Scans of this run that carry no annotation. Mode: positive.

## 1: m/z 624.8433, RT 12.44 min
158.9630 : 207
200.9518 : 406
216.9248 : 352
226.9515 : 999
268.9429 : 188
294.9309 : 161
298.8951 : 175
472.9208 : 158
622.4184 : 169
622.6283 : 215

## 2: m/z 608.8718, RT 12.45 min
129.9958 : 149
158.9623 : 135
200.9538 : 999
226.9527 : 338
265.9623 : 180
270.9772 : 153
310.9228 : 126
336.9312 : 358
362.9290 : 187
437.2034 : 151

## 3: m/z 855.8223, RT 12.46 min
137.0041 : 259
158.9617 : 226
226.9522 : 999
243.9398 : 263
362.9280 : 692
379.9184 : 377
430.9506 : 233
446.8812 : 278
447.9032 : 370
699.8301 : 244

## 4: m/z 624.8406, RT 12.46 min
158.9666 : 410
200.9426 : 276
216.9270 : 482
226.9523 : 999
270.9787 : 210
281.1818 : 190
285.0058 : 210
285.1052 : 217
298.9323 : 210
398.8904 : 196

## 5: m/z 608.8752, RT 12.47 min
135.0020 : 97
158.9671 : 186
197.9763 : 101
200.9519 : 999
202.9581 : 193
226.9551 : 334
256.2794 : 104
270.9808 : 387
294.9453 : 106
336.9225 : 170

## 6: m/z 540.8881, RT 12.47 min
129.9899 : 194
132.9831 : 142
135.0024 : 154
174.9501 : 132
198.9815 : 139
200.9529 : 999
239.1329 : 175
268.9390 : 158
270.9840 : 135
311.9273 : 196

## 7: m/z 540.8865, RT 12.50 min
133.9947 : 194
134.9996 : 310
200.9540 : 999
203.0033 : 204
203.0997 : 188
226.9513 : 360
267.8544 : 185
270.9785 : 426
298.9154 : 172
537.6481 : 229

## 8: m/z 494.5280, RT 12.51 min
197.0783 : 77
216.9184 : 79
218.9191 : 111
241.0600 : 83
321.1649 : 98
357.1511 : 77
381.2987 : 89
383.0870 : 74
438.2190 : 111
494.5329 : 999

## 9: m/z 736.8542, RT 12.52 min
143.0464 : 218
158.9659 : 352
226.9518 : 999
294.9332 : 305
309.0263 : 201
362.9261 : 466
430.9127 : 305
435.0617 : 218
498.9042 : 510
567.8850 : 241

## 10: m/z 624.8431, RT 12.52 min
150.1273 : 165
158.9633 : 260
226.9520 : 999
294.9342 : 284
352.8975 : 387
362.9246 : 198
418.9049 : 186
420.8847 : 216
422.8792 : 275
608.8636 : 183

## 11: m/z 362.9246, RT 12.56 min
90.9769 : 683
149.0637 : 402
158.9653 : 999
215.0780 : 438
226.9546 : 726
230.0612 : 388
232.0695 : 352
241.1273 : 309
242.0450 : 331
361.2434 : 410

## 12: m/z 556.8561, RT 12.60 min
106.9523 : 143
174.9547 : 130
200.9530 : 210
216.9211 : 386
218.9162 : 265
226.9516 : 999
270.9754 : 155
353.0884 : 173
554.3734 : 285
555.3391 : 140

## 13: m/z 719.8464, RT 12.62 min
158.9642 : 260
200.9468 : 455
226.9520 : 999
265.9609 : 242
310.9248 : 190
336.9276 : 221
362.9326 : 237
378.9124 : 180
447.9019 : 245
649.5901 : 200

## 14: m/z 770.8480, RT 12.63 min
158.9658 : 107
176.1835 : 88
226.9520 : 999
227.9649 : 134
228.9587 : 101
294.9382 : 199
362.9270 : 738
413.2681 : 85
430.9102 : 411
498.8998 : 90

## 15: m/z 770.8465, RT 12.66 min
158.9631 : 150
226.9514 : 999
227.1034 : 56
227.9532 : 79
294.9372 : 174
362.9253 : 646
362.9718 : 87
363.9284 : 75
430.9136 : 340
566.9021 : 70

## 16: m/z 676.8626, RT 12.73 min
200.9531 : 598
226.9539 : 823
268.9601 : 193
270.9814 : 202
336.9287 : 999
404.8552 : 196
404.9154 : 797
406.9509 : 219
472.9056 : 188
521.3599 : 193

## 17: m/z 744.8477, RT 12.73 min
158.9638 : 261
226.9529 : 266
265.9644 : 284
336.9285 : 402
401.9397 : 258
404.9142 : 388
430.9218 : 295
431.9182 : 235
472.8990 : 999
540.8929 : 460

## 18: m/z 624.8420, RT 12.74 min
137.0578 : 198
200.9445 : 246
201.9501 : 156
216.9249 : 717
218.9187 : 621
226.9540 : 999
388.8939 : 159
413.1826 : 216
434.8972 : 216
581.3591 : 159

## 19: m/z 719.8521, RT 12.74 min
158.9715 : 340
200.9560 : 196
226.9524 : 999
242.9301 : 245
243.9428 : 236
310.9322 : 182
336.9456 : 146
362.9367 : 178
378.9161 : 369
472.8949 : 230

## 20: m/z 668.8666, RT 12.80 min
200.9589 : 227
226.9524 : 999
362.9228 : 275
381.3191 : 127
396.9335 : 158
430.9134 : 336
462.8766 : 163
563.1700 : 129
634.9317 : 166
648.6908 : 136

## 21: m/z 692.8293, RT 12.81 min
135.0583 : 189
158.9649 : 349
216.9235 : 246
226.9507 : 999
227.9734 : 272
282.9653 : 157
352.8887 : 209
362.9293 : 280
406.9660 : 177
413.2735 : 160

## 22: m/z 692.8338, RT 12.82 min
216.9174 : 306
226.9521 : 999
263.1194 : 215
285.9306 : 191
322.2064 : 251
336.9306 : 230
351.9826 : 191
362.9262 : 381
420.8775 : 309
430.9069 : 390

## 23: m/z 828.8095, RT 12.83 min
217.9215 : 198
226.9534 : 999
266.9653 : 225
294.9376 : 276
352.9033 : 464
353.9118 : 286
362.9268 : 504
554.9503 : 205
684.8203 : 198
744.8762 : 198

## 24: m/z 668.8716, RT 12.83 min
158.9633 : 190
200.9529 : 216
203.0595 : 184
226.9495 : 999
336.9172 : 184
353.2794 : 178
362.9296 : 438
430.9128 : 355
465.2267 : 187
634.9016 : 247

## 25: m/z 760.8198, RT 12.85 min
200.9525 : 150
218.9195 : 146
226.9515 : 999
294.9408 : 192
336.9325 : 192
352.8989 : 226
362.9298 : 217
422.8775 : 180
490.8669 : 196
494.1308 : 135

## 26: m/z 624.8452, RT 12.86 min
158.9649 : 572
216.9242 : 440
226.9521 : 999
236.1685 : 196
257.0726 : 190
270.9734 : 300
352.8841 : 303
352.9129 : 278
353.0849 : 190
379.9142 : 218

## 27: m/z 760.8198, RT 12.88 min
216.9216 : 342
218.9185 : 174
226.9527 : 999
270.9761 : 205
352.8949 : 464
362.9270 : 414
363.9303 : 224
420.8828 : 187
514.9081 : 187
540.9320 : 218

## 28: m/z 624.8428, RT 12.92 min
200.9511 : 227
216.9207 : 121
217.0032 : 117
217.9373 : 131
226.9548 : 999
336.9371 : 184
352.8970 : 172
362.9322 : 110
366.9041 : 134
621.4412 : 185

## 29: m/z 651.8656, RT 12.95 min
106.9576 : 173
158.9656 : 241
226.9499 : 999
242.9234 : 159
243.9452 : 163
265.9712 : 135
362.9181 : 149
362.9430 : 133
365.2801 : 129
420.8885 : 217

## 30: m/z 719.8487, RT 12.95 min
158.9713 : 356
200.9559 : 552
226.9507 : 999
242.9256 : 374
243.9455 : 339
294.9367 : 295
311.9397 : 478
336.9232 : 842
344.2606 : 291
378.9226 : 330

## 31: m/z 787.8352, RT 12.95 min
132.9626 : 175
158.9670 : 175
200.9516 : 344
226.9531 : 999
243.9470 : 200
336.9245 : 223
378.9176 : 463
379.9265 : 277
446.9149 : 209
472.8986 : 212

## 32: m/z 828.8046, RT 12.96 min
158.9647 : 320
226.9524 : 999
352.8993 : 193
362.9269 : 548
418.9712 : 205
420.8909 : 383
430.9195 : 439
434.9093 : 237
541.8931 : 193
546.9127 : 212

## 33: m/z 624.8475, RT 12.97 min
158.9626 : 304
200.9546 : 338
216.9255 : 426
218.9186 : 207
226.9517 : 999
314.3467 : 149
336.8598 : 153
352.9012 : 187
404.9269 : 205
439.0905 : 153

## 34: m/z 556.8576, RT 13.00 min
140.9546 : 155
200.9484 : 227
216.9232 : 253
218.9280 : 281
226.9519 : 999
270.9864 : 188
284.9074 : 137
287.9185 : 170
330.8913 : 137
373.1560 : 147

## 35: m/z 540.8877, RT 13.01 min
135.0043 : 131
158.9630 : 160
185.1144 : 138
200.9530 : 999
200.9945 : 142
226.9485 : 296
268.9427 : 216
285.0586 : 129
336.9391 : 140
492.5526 : 131

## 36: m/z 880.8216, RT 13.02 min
226.9530 : 999
242.9325 : 189
362.9243 : 395
401.9436 : 197
430.9170 : 295
472.8996 : 307
608.8740 : 277
676.8694 : 295
741.8591 : 203
744.8747 : 298

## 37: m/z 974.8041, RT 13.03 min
158.9630 : 185
226.9538 : 663
294.9361 : 162
362.9267 : 346
430.9159 : 999
498.8992 : 641
566.8940 : 639
568.9017 : 195
634.8797 : 514
702.8623 : 158

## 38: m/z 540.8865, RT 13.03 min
129.9880 : 189
135.0061 : 209
158.9654 : 366
200.9531 : 999
203.0658 : 148
226.9548 : 167
230.9227 : 138
451.8849 : 133
490.3128 : 155
492.5584 : 158

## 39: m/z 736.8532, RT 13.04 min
158.9617 : 386
226.9515 : 999
270.9762 : 179
362.9279 : 458
430.9114 : 428
438.1859 : 174
498.8934 : 486
566.8912 : 188
635.8777 : 166
702.8602 : 359

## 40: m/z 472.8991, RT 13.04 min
132.9808 : 250
135.0041 : 521
158.9597 : 211
171.0003 : 220
200.9539 : 999
210.1917 : 250
226.9576 : 405
232.9382 : 233
268.1151 : 271
405.2232 : 211

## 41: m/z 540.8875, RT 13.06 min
129.9900 : 246
135.0060 : 207
136.0089 : 122
197.9763 : 120
200.9536 : 999
226.9511 : 279
237.1060 : 112
282.2841 : 149
336.9329 : 209
481.3250 : 130

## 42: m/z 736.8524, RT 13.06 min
158.9650 : 218
226.9531 : 999
294.9388 : 178
336.9256 : 160
362.9254 : 385
394.8899 : 225
430.9182 : 429
566.8985 : 363
634.8893 : 199
702.8802 : 171

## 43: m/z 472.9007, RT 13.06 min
132.9853 : 272
135.0029 : 490
158.9636 : 262
200.9537 : 999
226.9558 : 237
270.9873 : 282
317.9348 : 302
375.1860 : 267
416.4007 : 292
437.1618 : 257

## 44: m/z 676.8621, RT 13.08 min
158.9680 : 142
200.9510 : 999
226.9533 : 192
243.9482 : 90
265.9601 : 93
310.9327 : 105
336.9265 : 418
378.9165 : 78
379.9209 : 75
404.9175 : 157

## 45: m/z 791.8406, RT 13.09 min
226.9516 : 999
227.9499 : 139
336.9176 : 144
362.9233 : 182
430.9111 : 194
498.8975 : 261
566.8954 : 426
676.8688 : 249
678.8864 : 144
772.8248 : 146

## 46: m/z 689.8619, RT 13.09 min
158.9670 : 758
226.9511 : 999
243.9544 : 231
336.9261 : 342
352.8990 : 523
420.8791 : 625
430.9186 : 495
472.8973 : 301
488.8753 : 393
608.8621 : 250

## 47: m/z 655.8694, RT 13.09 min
158.9641 : 229
200.9520 : 213
226.9503 : 999
230.9314 : 157
264.1473 : 145
336.9275 : 195
430.9152 : 236
431.9130 : 152
472.9066 : 188
608.8759 : 175

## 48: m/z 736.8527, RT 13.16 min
158.9659 : 183
226.9512 : 999
336.9220 : 167
362.9271 : 279
430.9151 : 385
431.9136 : 87
498.8970 : 279
499.9029 : 88
566.8889 : 107
634.8707 : 184

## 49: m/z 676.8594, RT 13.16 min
158.9633 : 191
200.9522 : 999
226.9533 : 225
268.9477 : 166
336.9272 : 466
337.9353 : 115
362.9253 : 120
404.9128 : 134
565.1088 : 69
651.8890 : 72

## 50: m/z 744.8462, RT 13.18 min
226.9523 : 737
336.9242 : 737
362.9233 : 228
404.9150 : 529
430.9119 : 206
472.9026 : 999
540.8893 : 715
608.8754 : 223
634.8643 : 187
650.8557 : 194

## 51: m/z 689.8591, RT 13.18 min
158.9636 : 385
200.9543 : 250
226.9533 : 999
280.8961 : 283
294.9361 : 274
336.9302 : 423
352.8996 : 265
362.9284 : 560
430.9186 : 340
484.8425 : 245

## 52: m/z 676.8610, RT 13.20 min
158.9640 : 114
200.9529 : 999
216.9239 : 129
226.9530 : 560
243.9356 : 111
336.9297 : 665
362.9176 : 110
372.9103 : 108
404.9189 : 183
430.9109 : 161

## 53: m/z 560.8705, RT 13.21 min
158.9652 : 146
218.9217 : 173
220.9352 : 668
226.9543 : 675
288.9235 : 999
290.9195 : 180
310.8764 : 153
355.1487 : 130
424.4671 : 137
494.7772 : 169

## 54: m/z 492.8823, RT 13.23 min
104.8553 : 204
220.9350 : 999
222.9420 : 234
223.1203 : 185
226.9464 : 211
285.1398 : 191
288.9208 : 535
351.1659 : 191
354.9100 : 204
491.2918 : 279

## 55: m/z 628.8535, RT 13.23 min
150.9801 : 87
158.9648 : 133
220.9412 : 122
226.9508 : 229
288.9219 : 999
342.9427 : 106
350.8900 : 142
356.9097 : 110
422.8392 : 96
626.3376 : 90

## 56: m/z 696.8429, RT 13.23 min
140.1432 : 185
158.9633 : 241
200.9582 : 174
226.9503 : 335
288.9222 : 999
289.9237 : 161
320.8758 : 153
330.9173 : 153
356.9169 : 158
424.8923 : 150

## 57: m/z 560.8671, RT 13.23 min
210.9250 : 240
220.9356 : 924
221.9433 : 153
226.9467 : 214
288.9226 : 999
346.9012 : 159
348.9021 : 156
399.8205 : 162
407.7828 : 168
559.0187 : 232

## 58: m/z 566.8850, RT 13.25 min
158.9630 : 620
226.9522 : 999
228.9549 : 222
238.9203 : 197
384.9862 : 232
444.8554 : 279
472.8782 : 179
485.8014 : 188
490.8193 : 210
490.9472 : 257

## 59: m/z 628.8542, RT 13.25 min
150.9752 : 215
220.9401 : 317
288.9228 : 999
356.9065 : 238
360.9030 : 211
387.1761 : 219
396.9011 : 271
560.7424 : 222
564.8168 : 336
582.9619 : 207

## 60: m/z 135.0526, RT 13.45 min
93.0665 : 169
96.0818 : 184
106.0688 : 49
107.0779 : 236
108.0853 : 196
120.0813 : 509
121.0876 : 999
122.0934 : 135
122.1418 : 86
132.0800 : 172

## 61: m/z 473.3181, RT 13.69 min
133.0470 : 226
200.0619 : 448
202.0626 : 267
207.0744 : 434
224.0704 : 185
288.8718 : 195
313.1896 : 240
319.0244 : 175
361.8824 : 260
473.3167 : 999

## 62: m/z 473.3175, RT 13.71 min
150.0121 : 145
150.9970 : 135
152.0087 : 147
153.0902 : 137
187.0120 : 154
200.0587 : 441
201.0632 : 147
202.0615 : 384
357.3497 : 140
473.3206 : 999

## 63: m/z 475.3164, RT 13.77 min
152.0061 : 165
199.0524 : 194
200.0591 : 322
201.0650 : 162
202.0620 : 267
223.0646 : 178
270.1255 : 173
365.3507 : 180
473.3184 : 999
475.3162 : 267

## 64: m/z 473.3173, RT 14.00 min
200.0664 : 312
208.0956 : 138
267.1166 : 176
334.8596 : 143
335.1874 : 151
347.9574 : 186
357.8421 : 140
368.1707 : 143
389.8854 : 153
473.3204 : 999

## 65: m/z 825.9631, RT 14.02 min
497.9196 : 110
593.3027 : 125
619.3176 : 182
628.8135 : 145
708.7473 : 107
722.7449 : 136
730.7228 : 113
760.2104 : 90
821.9966 : 104
825.9694 : 999

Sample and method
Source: Acropora yongei
MS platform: maXis
Study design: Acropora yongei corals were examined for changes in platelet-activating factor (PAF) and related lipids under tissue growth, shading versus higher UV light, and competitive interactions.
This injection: extract: 70% methanol; method: C18 UPLC, positive ESI, maXis Q-TOF; material: coral tissue extract
Study: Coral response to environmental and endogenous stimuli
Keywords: coral, bleaching, growth, ontogeny
